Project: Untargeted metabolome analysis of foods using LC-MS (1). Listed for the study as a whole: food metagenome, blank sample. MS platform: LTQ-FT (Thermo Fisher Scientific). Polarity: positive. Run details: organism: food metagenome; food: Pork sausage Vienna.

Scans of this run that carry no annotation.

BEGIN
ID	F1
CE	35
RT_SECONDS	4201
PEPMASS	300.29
m/z | intensity %
:-: | :-:
265.1035 | 1
282.2726 | 100
END

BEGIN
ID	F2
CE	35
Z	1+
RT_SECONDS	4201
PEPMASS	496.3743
m/z | intensity %
:-: | :-:
184.1360 | 7
323.4030 | 5
368.7157 | 7
407.8102 | 6
436.1988 | 6
437.2650 | 8
450.9543 | 6
460.2592 | 6
468.2975 | 7
475.4644 | 5
477.2583 | 17
478.4141 | 100
479.4281 | 5
487.4053 | 8
END

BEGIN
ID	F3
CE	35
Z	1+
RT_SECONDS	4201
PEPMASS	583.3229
m/z | intensity %
:-: | :-:
210.1120 | 6
297.0049 | 19
298.2711 | 22
299.2396 | 6
341.3745 | 16
343.4156 | 19
403.2823 | 6
441.3268 | 6
470.0397 | 12
508.3134 | 11
539.2138 | 4
549.1205 | 4
566.2814 | 37
567.3002 | 100
END

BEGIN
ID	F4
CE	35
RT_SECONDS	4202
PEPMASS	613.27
m/z | intensity %
:-: | :-:
194.0378 | 3
313.2709 | 3
321.3470 | 3
346.8720 | 6
359.1697 | 7
418.4695 | 10
420.3227 | 47
432.2350 | 100
466.3342 | 3
478.2805 | 6
581.3868 | 6
585.3387 | 59
594.5871 | 6
595.3365 | 33
END

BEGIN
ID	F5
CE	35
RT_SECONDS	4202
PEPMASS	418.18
m/z | intensity %
:-: | :-:
167.2149 | 1
247.1766 | 2
305.2244 | 2
313.2195 | 1
336.7272 | 1
354.9923 | 4
372.6600 | 2
373.3397 | 3
401.0023 | 100
END

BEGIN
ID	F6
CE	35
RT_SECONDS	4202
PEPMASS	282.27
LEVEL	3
m/z | intensity %
:-: | :-:
92.9148 | 2
95.0311 | 2
108.9482 | 3
111.0555 | 2
121.0683 | 3
135.1129 | 8
155.8907 | 1
184.0985 | 2
211.0450 | 14
238.3114 | 3
247.3323 | 3
252.2848 | 71
264.2451 | 100
265.2724 | 24
END

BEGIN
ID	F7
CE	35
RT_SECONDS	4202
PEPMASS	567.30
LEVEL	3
m/z | intensity %
:-: | :-:
212.2398 | 12
267.8951 | 5
341.5232 | 100
342.3796 | 71
343.3083 | 78
413.5649 | 13
422.3702 | 7
478.3593 | 27
493.2460 | 5
507.7667 | 13
524.6383 | 8
548.4120 | 15
549.2777 | 16
551.5832 | 8
END

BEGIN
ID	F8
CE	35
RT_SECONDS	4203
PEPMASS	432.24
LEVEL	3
m/z | intensity %
:-: | :-:
281.3718 | 4
344.3782 | 10
357.1232 | 5
372.3343 | 18
373.3848 | 4
375.5382 | 4
386.4359 | 4
388.3223 | 6
402.2623 | 26
404.4532 | 5
414.3169 | 4
415.3647 | 3
416.5650 | 6
417.2081 | 100
END

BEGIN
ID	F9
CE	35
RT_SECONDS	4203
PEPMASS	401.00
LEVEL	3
m/z | intensity %
:-: | :-:
167.0251 | 75
176.1417 | 1
186.9254 | 2
205.1524 | 1
215.1810 | 8
221.2709 | 1
247.1489 | 100
351.2141 | 8
358.3623 | 3
371.3785 | 4
373.1744 | 2
382.5250 | 2
383.2338 | 7
END

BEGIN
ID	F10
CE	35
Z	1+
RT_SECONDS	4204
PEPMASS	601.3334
m/z | intensity %
:-: | :-:
300.0244 | 4
305.7116 | 7
325.6600 | 7
341.3091 | 5
465.2538 | 5
538.3611 | 9
547.3124 | 7
556.3878 | 10
557.5645 | 17
558.3843 | 10
565.4161 | 15
582.3754 | 100
583.2957 | 83
584.8759 | 16
END

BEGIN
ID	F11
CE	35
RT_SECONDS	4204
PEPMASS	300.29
m/z | intensity %
:-: | :-:
265.1189 | 1
282.3182 | 100
END

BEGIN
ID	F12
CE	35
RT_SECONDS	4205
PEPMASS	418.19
m/z | intensity %
:-: | :-:
354.9446 | 2
371.2569 | 2
383.4381 | 1
401.0188 | 100
403.1734 | 2
END

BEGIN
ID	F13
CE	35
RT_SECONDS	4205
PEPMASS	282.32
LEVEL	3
m/z | intensity %
:-: | :-:
92.8698 | 3
95.0429 | 5
96.9668 | 2
107.0239 | 2
109.0541 | 4
121.0478 | 7
135.0206 | 4
184.1426 | 2
211.0847 | 12
235.3250 | 2
247.3267 | 6
252.3027 | 61
264.2965 | 100
265.3419 | 18
END

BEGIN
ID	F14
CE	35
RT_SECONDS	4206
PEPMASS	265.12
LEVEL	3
m/z | intensity %
:-: | :-:
99.1033 | 19
149.3061 | 14
211.1489 | 100
247.4365 | 11
END

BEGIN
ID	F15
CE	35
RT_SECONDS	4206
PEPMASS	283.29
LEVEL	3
m/z | intensity %
:-: | :-:
93.0004 | 2
94.8283 | 3
95.9433 | 2
100.0041 | 3
135.9865 | 2
169.0616 | 2
211.1616 | 4
211.9857 | 10
248.3818 | 4
252.2348 | 4
253.2352 | 69
255.5026 | 2
265.3134 | 100
266.1540 | 23
END

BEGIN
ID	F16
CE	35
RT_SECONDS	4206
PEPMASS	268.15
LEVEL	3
m/z | intensity %
:-: | :-:
212.1335 | 100
252.1778 | 5
END

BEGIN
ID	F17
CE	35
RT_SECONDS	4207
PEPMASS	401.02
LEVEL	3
m/z | intensity %
:-: | :-:
155.0239 | 1
167.0509 | 95
183.1642 | 3
208.7992 | 1
215.0052 | 10
247.0670 | 100
257.8784 | 2
291.3003 | 1
323.0541 | 2
351.2193 | 5
382.2088 | 1
383.1642 | 15
END

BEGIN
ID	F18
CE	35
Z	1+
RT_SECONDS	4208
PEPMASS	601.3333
m/z | intensity %
:-: | :-:
282.2590 | 5
300.2308 | 8
482.1659 | 4
539.1585 | 6
556.3882 | 26
557.5131 | 7
558.3428 | 4
565.4021 | 15
569.1410 | 5
572.0074 | 7
572.6307 | 9
574.0770 | 5
582.3876 | 100
583.2979 | 48
END

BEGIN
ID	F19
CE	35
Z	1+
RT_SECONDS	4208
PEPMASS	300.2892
m/z | intensity %
:-: | :-:
266.0232 | 1
283.2673 | 100
END

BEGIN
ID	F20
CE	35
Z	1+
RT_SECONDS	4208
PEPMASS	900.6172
m/z | intensity %
:-: | :-:
282.3216 | 18
299.7128 | 25
300.3384 | 100
415.8130 | 8
626.0287 | 26
642.7455 | 13
691.5076 | 13
800.5480 | 7
838.1851 | 10
841.6125 | 24
863.8388 | 11
872.3989 | 16
877.0369 | 24
882.0507 | 23
END

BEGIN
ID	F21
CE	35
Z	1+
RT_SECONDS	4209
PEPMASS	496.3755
m/z | intensity %
:-: | :-:
215.0338 | 22
251.9948 | 20
279.0945 | 14
311.0533 | 41
330.3231 | 34
332.2449 | 28
388.4564 | 8
446.4887 | 14
450.0257 | 11
468.2580 | 18
478.1525 | 100
486.7470 | 15
END

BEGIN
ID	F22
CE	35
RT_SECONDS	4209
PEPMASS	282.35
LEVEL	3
m/z | intensity %
:-: | :-:
94.9859 | 3
96.9702 | 3
106.8683 | 2
108.9658 | 4
121.0469 | 4
122.9228 | 3
135.0421 | 6
149.0523 | 2
211.0291 | 19
212.2356 | 3
247.2930 | 5
252.2558 | 65
264.3180 | 100
265.3005 | 25
END

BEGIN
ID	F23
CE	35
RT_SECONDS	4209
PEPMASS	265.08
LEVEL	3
m/z | intensity %
:-: | :-:
78.0020 | 66
183.2415 | 21
210.8651 | 100
247.2166 | 33
END

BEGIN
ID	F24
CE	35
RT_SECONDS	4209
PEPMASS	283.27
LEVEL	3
m/z | intensity %
:-: | :-:
81.8501 | 4
107.1156 | 4
109.9917 | 4
121.4251 | 3
135.9939 | 4
136.8032 | 4
210.9708 | 8
212.0995 | 12
248.4574 | 4
252.4772 | 7
253.3545 | 60
255.3906 | 4
265.2918 | 100
266.3170 | 17
END

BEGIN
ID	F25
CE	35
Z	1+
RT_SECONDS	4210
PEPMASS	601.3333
m/z | intensity %
:-: | :-:
300.1816 | 8
341.1694 | 8
429.7888 | 6
470.2300 | 6
538.4542 | 16
540.2078 | 6
555.3177 | 6
556.4648 | 35
557.5119 | 21
565.2532 | 14
575.5456 | 5
578.8657 | 5
582.3658 | 100
583.3663 | 83
END

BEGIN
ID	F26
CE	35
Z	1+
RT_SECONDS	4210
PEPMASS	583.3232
m/z | intensity %
:-: | :-:
253.0840 | 1
269.1778 | 2
297.2017 | 31
298.1552 | 1
299.2427 | 3
300.1994 | 1
402.2963 | 1
421.1077 | 1
429.3505 | 2
524.3214 | 2
539.4026 | 2
555.3094 | 1
565.2737 | 100
566.4354 | 4
END

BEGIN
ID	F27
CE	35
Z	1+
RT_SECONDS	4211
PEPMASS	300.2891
m/z | intensity %
:-: | :-:
283.2756 | 100
END

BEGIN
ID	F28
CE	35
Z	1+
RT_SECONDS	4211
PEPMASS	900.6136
m/z | intensity %
:-: | :-:
282.1880 | 9
300.2699 | 100
300.9515 | 6
476.2731 | 8
561.1467 | 13
565.1844 | 10
595.1910 | 13
720.8345 | 6
746.4187 | 6
764.2261 | 6
864.2845 | 19
866.9814 | 16
868.4272 | 40
882.5207 | 7
END

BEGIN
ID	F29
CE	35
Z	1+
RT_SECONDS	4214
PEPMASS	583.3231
m/z | intensity %
:-: | :-:
253.3029 | 2
269.0858 | 2
297.2064 | 37
298.1927 | 5
341.3757 | 31
343.2173 | 2
460.7057 | 3
509.5480 | 1
540.2492 | 2
555.4785 | 3
556.5698 | 2
565.3476 | 100
566.5479 | 7
568.4650 | 2
END

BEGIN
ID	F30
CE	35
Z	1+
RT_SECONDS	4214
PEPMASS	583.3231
m/z | intensity %
:-: | :-:
209.2561 | 3
269.2670 | 4
297.2863 | 60
298.3292 | 15
299.2942 | 6
342.3700 | 19
403.2494 | 3
510.3038 | 3
524.5180 | 3
540.3760 | 4
565.3367 | 59
566.2396 | 100
567.3191 | 6
568.5823 | 4
END

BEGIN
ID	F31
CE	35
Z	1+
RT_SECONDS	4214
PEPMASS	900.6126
m/z | intensity %
:-: | :-:
282.2899 | 100
300.0486 | 52
357.1726 | 28
476.2461 | 15
561.3843 | 26
613.6266 | 33
703.5943 | 18
786.9249 | 8
845.2672 | 49
853.6738 | 17
855.1732 | 17
881.9673 | 52
END

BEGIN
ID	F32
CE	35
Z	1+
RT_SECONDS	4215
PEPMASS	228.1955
m/z | intensity %
:-: | :-:
94.9462 | 1
96.9161 | 2
109.0269 | 1
114.9574 | 1
129.0595 | 2
132.9170 | 1
147.1029 | 1
148.9346 | 2
151.0968 | 3
154.9313 | 2
175.1214 | 49
193.0506 | 100
210.1498 | 41
211.1744 | 84
END

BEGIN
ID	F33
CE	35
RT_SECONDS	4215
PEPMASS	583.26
m/z | intensity %
:-: | :-:
208.8289 | 1
269.0743 | 2
297.1611 | 33
299.0959 | 3
341.3644 | 30
343.1549 | 1
402.3719 | 3
421.1520 | 2
510.3172 | 1
539.1702 | 3
555.4256 | 1
565.2787 | 100
566.4346 | 5
568.0378 | 1
END

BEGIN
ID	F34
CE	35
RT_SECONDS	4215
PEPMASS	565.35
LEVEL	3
m/z | intensity %
:-: | :-:
341.3502 | 100
421.3029 | 3
477.4007 | 2
506.3098 | 1
519.4811 | 1
521.8257 | 2
547.3232 | 3
550.6034 | 1
END

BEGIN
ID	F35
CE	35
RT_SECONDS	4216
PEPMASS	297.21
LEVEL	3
m/z | intensity %
:-: | :-:
168.8573 | 3
196.2296 | 6
207.9630 | 2
209.1237 | 22
237.0942 | 42
238.1960 | 36
251.2408 | 16
252.3993 | 5
255.1724 | 25
269.2024 | 100
269.9799 | 6
279.2704 | 10
282.4778 | 5
END

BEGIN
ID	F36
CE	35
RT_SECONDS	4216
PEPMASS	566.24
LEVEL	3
m/z | intensity %
:-: | :-:
341.3198 | 100
342.4753 | 71
421.1615 | 4
431.7657 | 4
444.3555 | 7
476.9769 | 5
478.3940 | 5
493.4820 | 6
505.5678 | 5
507.2166 | 6
522.3453 | 6
547.7502 | 9
550.1136 | 7
551.4124 | 4
END

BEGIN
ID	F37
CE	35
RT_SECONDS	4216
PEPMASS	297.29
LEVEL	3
m/z | intensity %
:-: | :-:
197.1370 | 2
204.3019 | 3
209.1594 | 21
210.1016 | 7
237.0895 | 33
238.1434 | 19
242.1122 | 6
251.1319 | 14
252.1548 | 6
254.1465 | 4
255.2525 | 5
269.1515 | 100
270.1995 | 9
278.9865 | 8
END

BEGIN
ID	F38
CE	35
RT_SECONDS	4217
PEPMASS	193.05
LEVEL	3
m/z | intensity %
:-: | :-:
80.9848 | 1
94.9469 | 2
109.1212 | 2
118.9875 | 2
121.0980 | 1
133.1581 | 4
135.1474 | 3
137.1429 | 2
147.0745 | 6
149.1340 | 2
165.2799 | 1
175.1528 | 100
END

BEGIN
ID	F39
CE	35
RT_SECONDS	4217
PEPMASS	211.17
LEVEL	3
m/z | intensity %
:-: | :-:
94.9969 | 4
97.0654 | 3
109.0517 | 3
119.0185 | 1
121.0017 | 2
132.9972 | 2
135.0643 | 2
141.0314 | 2
147.0767 | 3
150.9458 | 2
175.1721 | 46
193.1415 | 100
END

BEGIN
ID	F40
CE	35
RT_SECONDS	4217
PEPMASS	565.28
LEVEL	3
m/z | intensity %
:-: | :-:
297.0460 | 2
341.3027 | 100
411.2912 | 1
421.3044 | 1
477.2530 | 2
505.2928 | 1
506.4463 | 4
507.3638 | 1
547.3624 | 3
548.4370 | 1
550.2153 | 1
END

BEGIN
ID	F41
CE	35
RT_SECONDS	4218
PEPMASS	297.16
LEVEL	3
m/z | intensity %
:-: | :-:
117.2536 | 2
181.9401 | 3
195.0968 | 5
209.1837 | 8
210.0777 | 2
224.0576 | 4
225.0161 | 5
237.1319 | 43
238.3365 | 10
239.1032 | 4
242.2102 | 3
269.2057 | 100
278.9257 | 9
279.5428 | 4
END

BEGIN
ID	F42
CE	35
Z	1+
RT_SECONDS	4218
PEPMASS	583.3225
m/z | intensity %
:-: | :-:
297.2446 | 24
299.2682 | 4
341.3136 | 34
343.2104 | 2
402.2784 | 3
523.2902 | 2
539.3552 | 2
555.3472 | 2
565.2596 | 100
566.3445 | 4
568.6037 | 1
END

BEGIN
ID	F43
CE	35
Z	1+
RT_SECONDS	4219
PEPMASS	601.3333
m/z | intensity %
:-: | :-:
283.2632 | 28
357.0239 | 57
434.3853 | 85
455.0594 | 50
456.4911 | 24
465.1893 | 21
498.5275 | 15
513.7053 | 36
566.3111 | 42
570.1287 | 74
583.3221 | 32
584.3635 | 100
585.4136 | 42
593.2053 | 18
END

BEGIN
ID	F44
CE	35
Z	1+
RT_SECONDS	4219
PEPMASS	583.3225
m/z | intensity %
:-: | :-:
237.1733 | 8
297.2050 | 53
298.1774 | 19
341.4198 | 19
342.3195 | 36
385.6885 | 5
402.4197 | 5
517.3275 | 4
537.3443 | 7
540.5504 | 6
565.3585 | 28
566.3275 | 100
568.5650 | 4
569.3403 | 4
END

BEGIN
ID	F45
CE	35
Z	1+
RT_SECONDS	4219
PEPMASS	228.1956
m/z | intensity %
:-: | :-:
94.9890 | 2
96.9344 | 2
109.0583 | 2
110.9966 | 1
115.0033 | 1
128.9569 | 2
133.0855 | 2
147.0999 | 2
151.1554 | 3
175.1319 | 50
193.1599 | 100
210.2295 | 40
211.1049 | 90
END

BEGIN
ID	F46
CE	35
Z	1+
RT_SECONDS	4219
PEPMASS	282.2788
m/z | intensity %
:-: | :-:
92.8903 | 1
96.9161 | 1
100.0128 | 1
108.9554 | 3
121.0700 | 9
123.0226 | 4
154.8793 | 1
184.2074 | 1
211.0063 | 7
221.1894 | 1
240.2124 | 2
254.1196 | 4
264.2672 | 100
265.2848 | 9
END

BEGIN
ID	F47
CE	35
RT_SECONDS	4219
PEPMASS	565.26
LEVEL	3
m/z | intensity %
:-: | :-:
222.9785 | 1
341.4511 | 100
421.0707 | 4
477.3617 | 2
506.5666 | 3
521.5179 | 1
537.3641 | 1
547.4925 | 1
550.2802 | 3
END

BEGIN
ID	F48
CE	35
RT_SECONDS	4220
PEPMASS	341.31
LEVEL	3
m/z | intensity %
:-: | :-:
109.1497 | 6
111.0964 | 29
140.8999 | 7
165.2369 | 16
185.2410 | 15
195.3160 | 22
278.3864 | 11
285.3112 | 100
295.2021 | 8
327.0989 | 19
END

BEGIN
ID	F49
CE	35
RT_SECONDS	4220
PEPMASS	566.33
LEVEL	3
m/z | intensity %
:-: | :-:
329.1105 | 2
341.3673 | 25
342.3409 | 100
343.1866 | 3
431.1794 | 2
444.3800 | 2
494.5410 | 4
506.4808 | 3
507.6859 | 3
523.3367 | 2
524.2726 | 2
537.7822 | 3
548.4216 | 8
549.5659 | 5
END

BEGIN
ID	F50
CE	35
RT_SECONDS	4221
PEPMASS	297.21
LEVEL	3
m/z | intensity %
:-: | :-:
166.1263 | 8
209.0619 | 11
210.1490 | 3
225.1629 | 3
237.1294 | 20
238.1605 | 15
251.0769 | 10
255.0883 | 3
269.1811 | 100
270.2814 | 19
279.3795 | 10
END

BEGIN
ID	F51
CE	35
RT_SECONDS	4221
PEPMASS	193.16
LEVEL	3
m/z | intensity %
:-: | :-:
70.9436 | 1
80.9027 | 2
93.0757 | 3
94.8747 | 1
107.0562 | 2
109.1013 | 4
119.0880 | 3
120.9877 | 3
133.1129 | 8
134.9675 | 5
137.1732 | 2
147.1066 | 5
148.9668 | 2
175.0964 | 100
END

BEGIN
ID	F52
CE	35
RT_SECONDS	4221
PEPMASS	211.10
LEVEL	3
m/z | intensity %
:-: | :-:
108.9070 | 2
133.0173 | 3
149.2776 | 1
151.0309 | 6
175.1260 | 53
193.1568 | 100
END

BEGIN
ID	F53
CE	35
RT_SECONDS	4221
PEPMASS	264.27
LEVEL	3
m/z | intensity %
:-: | :-:
80.9975 | 54
91.0530 | 19
92.9871 | 19
95.9058 | 33
107.0569 | 24
111.2001 | 17
121.3099 | 41
135.2396 | 41
168.8647 | 21
170.4428 | 58
196.4980 | 23
236.2979 | 100
255.3719 | 70
262.2042 | 52
END

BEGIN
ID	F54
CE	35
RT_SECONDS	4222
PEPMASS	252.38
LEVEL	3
m/z | intensity %
:-: | :-:
81.2126 | 44
82.7027 | 100
84.0295 | 80
94.8630 | 55
97.0206 | 33
108.8255 | 76
198.5700 | 24
234.2074 | 63
END

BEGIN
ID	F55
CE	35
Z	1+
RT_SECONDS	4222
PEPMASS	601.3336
m/z | intensity %
:-: | :-:
287.2169 | 18
300.3234 | 21
323.0584 | 17
327.1605 | 16
388.9341 | 32
517.2225 | 23
518.9804 | 57
537.3561 | 28
556.3876 | 27
571.3577 | 29
581.6282 | 29
583.3106 | 44
584.3763 | 100
586.4085 | 50
END

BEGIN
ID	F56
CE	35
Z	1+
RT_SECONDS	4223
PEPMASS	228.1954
m/z | intensity %
:-: | :-:
80.9330 | 2
96.9204 | 3
108.9571 | 2
110.9060 | 2
114.9100 | 2
128.9247 | 2
134.9541 | 2
147.1765 | 4
151.0141 | 2
154.8323 | 2
175.1360 | 53
193.1860 | 100
210.1387 | 35
211.1427 | 95
END

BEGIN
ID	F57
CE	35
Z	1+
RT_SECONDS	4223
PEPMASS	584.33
m/z | intensity %
:-: | :-:
297.1912 | 41
298.2785 | 7
341.3406 | 12
342.4050 | 28
343.2170 | 10
344.3949 | 8
402.1274 | 10
403.2775 | 3
538.9808 | 4
555.3277 | 6
556.5169 | 4
565.3521 | 62
566.3337 | 100
567.3798 | 5
END

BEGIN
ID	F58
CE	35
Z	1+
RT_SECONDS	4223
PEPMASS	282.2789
m/z | intensity %
:-: | :-:
96.9978 | 2
106.9678 | 2
108.9413 | 3
121.0353 | 2
151.0930 | 1
184.2195 | 4
209.0705 | 2
210.9051 | 3
225.9521 | 2
235.2807 | 4
247.2319 | 3
252.2565 | 57
264.2636 | 100
265.3038 | 11
END

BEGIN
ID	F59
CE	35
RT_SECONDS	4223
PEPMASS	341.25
m/z | intensity %
:-: | :-:
108.9463 | 5
114.0298 | 11
135.0743 | 6
136.9306 | 5
147.0617 | 3
187.0194 | 4
217.0785 | 3
231.0613 | 3
247.2941 | 3
295.2686 | 3
305.2220 | 5
309.2151 | 2
313.2882 | 4
323.2296 | 100
END

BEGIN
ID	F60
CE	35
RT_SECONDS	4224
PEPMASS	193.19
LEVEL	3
m/z | intensity %
:-: | :-:
81.0336 | 2
94.8771 | 6
99.0115 | 1
105.0680 | 1
109.0287 | 3
118.9615 | 3
133.1163 | 5
135.0015 | 3
137.0428 | 1
147.1177 | 5
149.0548 | 4
165.0401 | 2
175.0685 | 100
END

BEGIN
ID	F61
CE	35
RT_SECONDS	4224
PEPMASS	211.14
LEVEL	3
m/z | intensity %
:-: | :-:
85.0101 | 2
96.8933 | 3
108.9085 | 2
111.0708 | 3
133.0481 | 4
135.0757 | 2
137.0295 | 3
147.1803 | 3
151.2152 | 5
164.9892 | 2
168.9213 | 2
175.1223 | 61
193.0795 | 100
204.4341 | 2
END

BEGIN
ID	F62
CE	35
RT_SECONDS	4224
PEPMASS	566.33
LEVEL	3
m/z | intensity %
:-: | :-:
341.3892 | 68
342.3624 | 100
401.2770 | 4
412.6667 | 3
421.0977 | 4
478.3898 | 4
493.1747 | 5
506.6245 | 3
507.5402 | 7
520.6573 | 3
538.3663 | 6
548.3244 | 15
549.4753 | 6
551.3383 | 4
END

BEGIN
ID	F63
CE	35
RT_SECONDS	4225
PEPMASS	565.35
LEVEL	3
m/z | intensity %
:-: | :-:
341.4275 | 100
343.3969 | 3
457.4772 | 1
476.6612 | 2
477.5226 | 7
478.3348 | 3
491.3663 | 4
505.3729 | 2
529.3699 | 1
537.1544 | 3
538.2963 | 5
547.4614 | 6
548.4938 | 4
550.3705 | 4
END

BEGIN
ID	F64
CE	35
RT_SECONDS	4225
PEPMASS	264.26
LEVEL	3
m/z | intensity %
:-: | :-:
81.9947 | 9
95.0830 | 8
96.0776 | 47
97.0036 | 9
110.3313 | 7
112.0910 | 26
122.1172 | 20
123.9468 | 16
184.2550 | 7
220.8895 | 25
228.3530 | 5
246.5333 | 4
262.3706 | 100
END

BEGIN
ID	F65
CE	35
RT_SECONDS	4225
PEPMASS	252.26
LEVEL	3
m/z | intensity %
:-: | :-:
81.0620 | 63
82.8760 | 6
94.9671 | 100
96.7247 | 29
108.9665 | 41
121.1782 | 11
156.1199 | 13
180.4332 | 12
END

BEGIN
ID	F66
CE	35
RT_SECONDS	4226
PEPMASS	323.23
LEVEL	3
m/z | intensity %
:-: | :-:
107.0747 | 28
183.1147 | 23
193.0616 | 12
197.2126 | 15
205.0406 | 19
241.2458 | 12
245.3279 | 78
247.1799 | 30
281.2026 | 20
287.3289 | 33
293.1166 | 38
295.4551 | 14
305.3178 | 100
308.2791 | 27
END

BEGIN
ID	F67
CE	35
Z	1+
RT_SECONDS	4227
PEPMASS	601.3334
m/z | intensity %
:-: | :-:
239.1439 | 18
368.4515 | 19
438.9733 | 34
459.5330 | 21
465.3138 | 26
499.4808 | 19
500.2930 | 25
517.3492 | 20
528.5924 | 27
547.9714 | 16
554.4135 | 16
564.9888 | 37
583.4091 | 50
584.3773 | 100
END

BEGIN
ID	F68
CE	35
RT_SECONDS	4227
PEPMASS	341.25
m/z | intensity %
:-: | :-:
113.9578 | 17
147.0612 | 2
165.1986 | 3
173.0927 | 2
191.1895 | 2
219.1038 | 2
247.1552 | 7
265.2603 | 2
277.1750 | 2
285.2355 | 4
298.9115 | 2
305.1424 | 3
309.2152 | 4
323.3151 | 100
END

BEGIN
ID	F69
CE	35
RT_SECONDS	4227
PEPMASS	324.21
m/z | intensity %
:-: | :-:
212.0828 | 2
268.2544 | 100
306.3294 | 3
END

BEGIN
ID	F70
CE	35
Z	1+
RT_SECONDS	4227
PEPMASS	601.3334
m/z | intensity %
:-: | :-:
243.0172 | 32
300.0373 | 43
311.3663 | 35
336.1080 | 31
415.4357 | 50
419.3528 | 87
453.7757 | 55
464.1398 | 100
526.2384 | 39
565.4564 | 60
567.1266 | 56
568.2775 | 46
572.3008 | 86
585.3594 | 100
END

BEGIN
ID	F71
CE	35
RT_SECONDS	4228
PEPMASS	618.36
m/z | intensity %
:-: | :-:
290.0777 | 11
300.3674 | 19
390.3536 | 10
434.2773 | 15
450.2480 | 15
505.3118 | 100
518.3146 | 12
534.5617 | 11
542.9730 | 13
570.2756 | 12
583.9814 | 13
586.4432 | 12
589.9860 | 12
600.4011 | 64
END

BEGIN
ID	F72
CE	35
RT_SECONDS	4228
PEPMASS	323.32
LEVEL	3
m/z | intensity %
:-: | :-:
138.9813 | 7
140.9796 | 9
143.1932 | 8
183.1021 | 26
191.0430 | 12
197.1140 | 16
227.0076 | 15
245.2423 | 31
247.3374 | 11
267.2555 | 7
277.2229 | 16
281.2720 | 14
295.1027 | 8
305.3142 | 100
END

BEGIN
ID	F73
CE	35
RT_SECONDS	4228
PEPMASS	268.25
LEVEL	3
m/z | intensity %
:-: | :-:
166.1643 | 2
184.0172 | 2
212.1230 | 100
252.2231 | 5
END

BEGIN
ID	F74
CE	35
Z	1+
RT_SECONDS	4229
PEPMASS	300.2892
m/z | intensity %
:-: | :-:
282.2555 | 100
END

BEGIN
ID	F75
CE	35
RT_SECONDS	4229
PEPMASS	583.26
m/z | intensity %
:-: | :-:
280.1837 | 2
297.1932 | 14
304.1749 | 3
341.3322 | 34
343.1684 | 4
402.2751 | 17
403.3467 | 4
539.3937 | 4
540.4416 | 2
555.4095 | 8
565.2935 | 100
566.3876 | 6
567.4777 | 2
568.2929 | 2
END

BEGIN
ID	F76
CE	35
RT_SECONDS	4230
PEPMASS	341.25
m/z | intensity %
:-: | :-:
106.9551 | 6
113.9823 | 12
131.0960 | 3
151.0779 | 4
159.0082 | 3
163.0359 | 3
188.8997 | 3
238.7877 | 3
243.1588 | 5
245.2791 | 3
267.2778 | 4
305.3300 | 6
313.1840 | 7
323.2734 | 100
END

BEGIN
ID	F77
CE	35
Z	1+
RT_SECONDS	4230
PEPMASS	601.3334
m/z | intensity %
:-: | :-:
210.9426 | 63
380.1736 | 75
404.3391 | 63
415.0316 | 72
450.8754 | 65
479.5603 | 71
510.9922 | 84
553.7358 | 95
571.3852 | 93
572.3803 | 74
584.4688 | 84
585.4467 | 100
587.0414 | 70
589.4351 | 88
END

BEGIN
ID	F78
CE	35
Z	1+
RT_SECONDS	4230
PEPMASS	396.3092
m/z | intensity %
:-: | :-:
133.0441 | 21
157.0874 | 34
161.0642 | 83
175.1306 | 28
178.8477 | 38
191.0490 | 20
193.1463 | 28
217.1147 | 100
235.2294 | 66
267.2567 | 26
281.2903 | 21
337.2838 | 22
378.2039 | 95
379.2301 | 32
END

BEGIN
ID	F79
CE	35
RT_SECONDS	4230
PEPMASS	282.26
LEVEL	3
m/z | intensity %
:-: | :-:
90.9492 | 4
94.9171 | 4
97.1857 | 2
121.1129 | 6
134.9807 | 4
136.8427 | 3
149.0513 | 5
184.0520 | 3
210.3338 | 3
211.1482 | 10
247.2789 | 4
252.3162 | 64
264.3135 | 100
265.2866 | 24
END

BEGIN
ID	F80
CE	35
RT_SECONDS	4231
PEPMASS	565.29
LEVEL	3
m/z | intensity %
:-: | :-:
301.3207 | 2
341.3939 | 100
343.1581 | 2
384.0609 | 2
385.3896 | 1
443.3641 | 1
477.3503 | 2
492.3036 | 3
521.5541 | 3
535.3135 | 1
537.3516 | 2
547.3749 | 7
548.2587 | 5
550.3748 | 1
END

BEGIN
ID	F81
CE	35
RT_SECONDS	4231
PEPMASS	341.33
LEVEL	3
m/z | intensity %
:-: | :-:
103.1415 | 25
136.9314 | 25
139.2130 | 18
163.2273 | 15
165.0991 | 24
177.1660 | 19
194.7418 | 29
248.9627 | 19
267.1084 | 53
285.2230 | 100
297.3338 | 71
314.2766 | 79
325.0167 | 26
327.3040 | 84
END

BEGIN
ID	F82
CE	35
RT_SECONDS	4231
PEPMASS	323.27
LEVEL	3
m/z | intensity %
:-: | :-:
173.3102 | 16
183.1386 | 39
197.1109 | 36
210.9840 | 28
225.3611 | 20
239.1678 | 16
245.1943 | 25
247.1900 | 83
251.3753 | 18
259.3395 | 21
261.2828 | 29
287.1765 | 29
305.3210 | 100
308.2218 | 53
END

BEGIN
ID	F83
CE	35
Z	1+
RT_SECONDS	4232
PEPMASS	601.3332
m/z | intensity %
:-: | :-:
375.2070 | 9
416.6940 | 8
429.4867 | 10
450.4938 | 11
464.5441 | 35
481.4368 | 10
501.4320 | 10
509.5553 | 10
538.2133 | 10
540.2177 | 15
565.2087 | 14
582.3471 | 100
583.2552 | 98
584.1162 | 19
END

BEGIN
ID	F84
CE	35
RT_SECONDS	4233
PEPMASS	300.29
m/z | intensity %
:-: | :-:
265.1132 | 2
282.3100 | 100
END

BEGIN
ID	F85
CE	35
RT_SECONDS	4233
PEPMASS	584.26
m/z | intensity %
:-: | :-:
297.2431 | 19
304.2275 | 16
366.2847 | 8
402.2851 | 100
403.3015 | 42
404.3143 | 12
510.4341 | 8
511.3002 | 10
539.4164 | 10
555.4119 | 31
556.4318 | 9
565.2541 | 67
566.2271 | 44
568.4036 | 12
END

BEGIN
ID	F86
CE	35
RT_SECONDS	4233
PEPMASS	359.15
m/z | intensity %
:-: | :-:
156.9970 | 4
205.0291 | 7
208.2285 | 4
251.1162 | 9
265.3181 | 7
277.9574 | 5
299.3559 | 4
309.1764 | 4
314.2504 | 4
317.0743 | 3
323.0511 | 11
340.3274 | 28
341.2654 | 100
345.3625 | 4
END

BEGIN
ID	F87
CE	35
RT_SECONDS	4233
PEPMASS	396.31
m/z | intensity %
:-: | :-:
147.1765 | 11
165.2094 | 36
178.9943 | 37
217.1418 | 14
267.2347 | 8
326.2583 | 15
360.3295 | 100
365.3607 | 31
END

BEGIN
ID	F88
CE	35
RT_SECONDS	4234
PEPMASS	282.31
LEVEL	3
m/z | intensity %
:-: | :-:
90.9448 | 2
93.0472 | 2
94.8970 | 4
96.9082 | 2
106.8037 | 3
120.9845 | 4
135.3521 | 7
149.1703 | 3
211.1749 | 17
247.1574 | 6
252.3229 | 87
254.1236 | 2
264.3143 | 100
265.3000 | 23
END

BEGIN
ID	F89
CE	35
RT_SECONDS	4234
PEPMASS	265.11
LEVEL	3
m/z | intensity %
:-: | :-:
81.1928 | 9
121.1726 | 60
211.3337 | 100
229.1942 | 66
247.3644 | 55
END

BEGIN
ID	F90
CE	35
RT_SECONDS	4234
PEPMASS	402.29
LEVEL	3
m/z | intensity %
:-: | :-:
342.2704 | 13
343.3079 | 19
344.3100 | 18
356.2108 | 8
358.2993 | 30
359.4783 | 7
366.2175 | 12
372.1528 | 10
374.2473 | 100
375.2200 | 21
384.2798 | 29
385.2673 | 19
387.2556 | 69
388.3321 | 13
END

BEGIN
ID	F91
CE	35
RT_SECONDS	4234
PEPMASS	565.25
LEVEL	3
m/z | intensity %
:-: | :-:
341.3461 | 100
492.4189 | 18
493.5303 | 10
505.3829 | 15
506.3669 | 24
507.2214 | 11
519.5483 | 7
520.6657 | 8
521.5052 | 19
537.6370 | 10
547.4911 | 58
548.3228 | 20
549.6507 | 8
551.4639 | 11
END
